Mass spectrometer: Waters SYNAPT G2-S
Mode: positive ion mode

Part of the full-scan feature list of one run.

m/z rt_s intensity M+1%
800.247 16 4.2e2 -
759.226 18 6.9e2 -
610.178 20 4.2e2 -
362.372 32 5.9e2 -
832.238 34 2.1e3 82
687.198 34 4.4e2 -
149.023 34 4.3e2 -
315.085 35 2.0e3 -
246.151 35 1.9e3 -
685.202 35 1.3e3 -
273.112 37 1.9e3 -
363.216 37 9.1e2 -
248.165 37 7.7e2 -
181.049 37 6.3e2 -
296.258 37 6.1e2 -
197.060 37 5.0e2 -
230.154 37 4.8e2 -
199.076 38 2.0e3 -
227.070 38 1.9e3 -
160.076 38 1.6e3 -
270.051 38 1.6e3 -
212.107 38 1.3e3 -
181.065 38 1.0e3 -
192.139 39 2.3e3 -
367.010 39 2.2e3 -
148.075 39 1.5e3 -
207.150 39 1.4e3 -
146.096 39 1.1e3 -
379.210 39 1.1e3 -
204.102 39 1.0e3 -
206.154 39 9.2e2 -
155.070 39 8.5e2 -
317.174 39 8.1e2 -
103.054 39 7.2e2 -
158.060 40 2.2e3 -
153.127 40 1.9e3 -
228.102 40 1.7e3 -
361.199 40 1.2e3 -
183.101 40 1.1e3 -
159.116 40 7.5e2 -
282.206 40 7.2e2 -
333.171 40 6.7e2 -
294.243 40 5.8e2 -
200.107 40 4.6e2 -
133.052 41 2.1e3 -
245.129 41 1.5e3 -
177.055 42 2.2e3 -
381.026 42 1.9e3 -
214.143 42 1.9e3 -
347.185 42 1.3e3 -
233.117 42 1.1e3 -
377.195 42 7.9e2 -
165.102 43 2.3e3 -
144.045 43 1.9e3 -
124.076 43 1.6e3 -
359.184 43 8.2e2 -
135.092 43 6.6e2 -
279.231 44 2.1e3 -
165.127 44 1.9e3 -
114.066 44 1.8e3 -
206.081 44 1.7e3 -
180.102 44 1.6e3 -
179.118 44 1.4e3 -
157.100 44 1.3e3 -
195.149 44 1.2e3 -
181.133 44 1.1e3 -
199.147 44 1.1e3 -
222.112 44 7.8e2 -
328.157 45 2.3e3 -
169.133 45 2.3e3 -
168.079 45 2.3e3 -
292.156 45 2.2e3 -
178.086 45 2.2e3 -
235.169 45 2.2e3 -
187.147 45 2.1e3 -
233.153 45 2.1e3 -
275.200 45 2.1e3 -
151.076 45 2.1e3 -
161.132 45 2.1e3 -
217.123 45 2.0e3 -
248.128 45 2.0e3 -
193.122 45 2.0e3 -
249.149 45 1.9e3 -
149.132 45 1.9e3 -
165.091 45 1.9e3 -
203.143 45 1.9e3 -
274.109 45 1.9e3 -
207.112 45 1.9e3 -
123.080 45 1.8e3 -
163.076 45 1.8e3 -
151.123 45 1.8e3 -
128.062 45 1.7e3 -
276.126 45 1.7e3 -
175.112 45 1.7e3 -
247.133 45 1.7e3 -
121.065 45 1.7e3 -
229.122 45 1.6e3 -
149.071 45 1.6e3 -
291.195 45 1.6e3 -
222.149 45 1.6e3 -
247.169 45 1.6e3 -
217.158 45 1.5e3 -
223.096 45 1.5e3 -
236.092 45 1.5e3 -
161.096 45 1.5e3 -
265.141 45 1.5e3 -
162.091 45 1.4e3 -
277.105 45 1.4e3 -
189.163 45 1.4e3 -
253.143 45 1.4e3 -
289.181 45 1.4e3 -
261.148 45 1.3e3 -
213.161 45 1.3e3 -
185.131 45 1.3e3 -
132.081 45 1.3e3 -
254.139 45 1.3e3 -
126.091 45 1.3e3 -
138.091 45 1.3e3 -
193.097 45 1.3e3 -
194.081 45 1.3e3 -
125.059 45 1.3e3 -
143.085 45 1.3e3 -
115.054 45 1.2e3 -
195.113 45 1.2e3 -
209.117 45 1.2e3 -
241.157 45 1.2e3 -
171.115 45 1.2e3 -
109.065 45 1.2e3 -
316.156 45 1.2e3 -
220.134 45 1.2e3 -
194.117 45 1.2e3 -
164.107 45 1.2e3 -
245.118 45 1.1e3 -
218.082 45 1.1e3 -
201.127 45 1.0e3 -
210.112 45 1.0e3 -
159.081 45 1.0e3 -
187.111 45 1.0e3 -
173.096 45 1.0e3 -
332.189 45 1.0e3 -
209.165 45 1.0e3 -
141.069 45 9.9e2 -
117.070 45 9.8e2 -
163.148 45 9.2e2 -
358.258 46 2.2e3 -
282.118 46 2.1e3 -
196.170 46 2.0e3 -
200.128 46 1.9e3 -
310.200 46 1.9e3 -
195.101 46 1.8e3 -
254.175 46 1.7e3 -
120.081 46 1.6e3 -
169.098 46 1.6e3 -
147.080 46 1.6e3 -
231.139 46 1.5e3 -
267.170 46 1.3e3 -
193.086 46 1.3e3 -
275.137 46 1.2e3 -
225.124 46 1.1e3 -
236.128 46 1.1e3 -
282.134 46 1.1e3 -
167.070 46 1.1e3 -
232.097 46 9.6e2 -
128.071 46 9.6e2 -
231.112 46 8.6e2 -
127.112 46 7.8e2 -
179.070 46 6.0e2 -
263.164 47 2.3e3 -
412.142 47 2.2e3 -
279.157 47 2.0e3 -
250.144 47 1.9e3 -
281.175 47 1.9e3 -
251.149 47 1.7e3 -
295.165 47 1.6e3 -
267.141 47 1.3e3 -
284.184 47 1.0e3 -
166.097 47 9.6e2 -
377.153 47 9.1e2 -
206.118 47 8.5e2 -
123.092 47 8.3e2 -
258.133 47 7.4e2 -
147.044 47 7.1e2 -
223.144 48 2.2e3 -
191.082 48 1.9e3 -
280.153 48 1.9e3 -
326.135 48 1.8e3 -
480.276 48 1.7e3 -
158.027 48 1.6e3 -
210.148 48 1.5e3 -
100.075 48 1.5e3 -
194.154 48 1.2e3 -
251.126 48 1.1e3 -
224.165 48 8.2e2 -
194.103 48 8.1e2 -
244.107 48 8.1e2 -
249.124 48 7.9e2 -
198.112 48 7.8e2 -
186.058 48 7.3e2 -
158.081 48 5.9e2 -
342.226 49 2.3e3 -
